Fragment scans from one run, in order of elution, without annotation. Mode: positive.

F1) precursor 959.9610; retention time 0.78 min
646.4189 6
689.7430 20
709.0045 35
827.4157 17
885.6170 16
959.9587 100

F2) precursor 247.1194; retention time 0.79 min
88.0390 7
110.0226 5
132.0997 4
150.0591 5
187.1133 6
201.1236 19
204.1204 5
212.0956 9
213.0868 2
221.1902 1
227.9362 7
229.1213 21
230.1064 5
247.1183 100

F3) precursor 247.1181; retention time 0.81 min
97.0667 10
98.0143 4
141.0997 10
166.0821 9
168.9411 1
183.1104 7
187.0999 9
190.0125 2
201.1201 23
210.9923 7
211.9987 6
228.9977 8
229.1138 17
238.9507 9
247.1207 100

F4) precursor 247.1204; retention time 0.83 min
84.1126 19
132.1018 98
137.0026 18
141.1052 26
166.0908 33
167.0869 25
173.9610 8
174.0218 22
174.0703 7
174.9601 37
189.1285 25
194.9049 18
201.1230 100
212.0932 35
219.0539 26
219.1227 29
229.2157 35

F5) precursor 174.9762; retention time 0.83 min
91.9893 87
116.9727 54
121.0622 80
145.9708 65
151.0352 97
152.9968 63
156.9664 100
158.0005 60
158.0152 53
164.1140 35

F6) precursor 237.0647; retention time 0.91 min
86.0933 48
132.0777 22
169.0411 15
209.0719 35
215.0560 49
219.0546 100
222.1733 41
234.9493 61

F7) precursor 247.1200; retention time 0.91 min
113.1052 6
141.1663 6
193.2342 10
201.1237 22
205.9277 8
211.0556 7
219.0292 11
223.0465 13
229.1197 29
230.1230 10
233.0795 16
247.1207 100

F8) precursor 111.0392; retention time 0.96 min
79.0129 25
87.0075 48
88.0237 100
91.0238 48
97.0291 50
99.0042 54
100.0295 50
111.0374 65

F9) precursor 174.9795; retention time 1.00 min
125.0031 22
133.9773 15
135.0212 15
138.9610 10
141.1346 5
156.9645 16
158.9655 20
160.0798 16
174.9769 100

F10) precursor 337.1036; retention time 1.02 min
84.0807 18
173.0944 12
209.0778 13
233.0283 14
260.8210 9
260.8889 13
262.2031 5
276.9138 5
278.1003 5
300.7469 7
317.1490 11
335.1764 23
337.1016 100

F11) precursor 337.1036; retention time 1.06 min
86.0946 14
166.0836 27
212.0141 4
266.8957 28
292.9001 19
295.9294 9
309.9061 16
333.3022 8
337.1032 100

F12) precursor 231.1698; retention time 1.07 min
99.9892 19
115.0112 10
167.9947 18
171.0768 12
183.1125 15
213.1761 12
231.1698 100

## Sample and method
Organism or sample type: Homo sapiens
Mass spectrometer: maXis
Study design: Skin swabs from healthy women were analysed by LC-MS/MS to study chemical changes on facial skin relevant to a beauty product. Samples come from several skin sites (A and B series, sites 01-03) across panelists and plates, with blanks and a reference personal care product.
Material: facial skin swab
Method: C18 reverse phase, ESI positive, maXis
Extract: ethanol-water 1:1
Clinical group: healthy
Project: Shiseido skin samples
Accession: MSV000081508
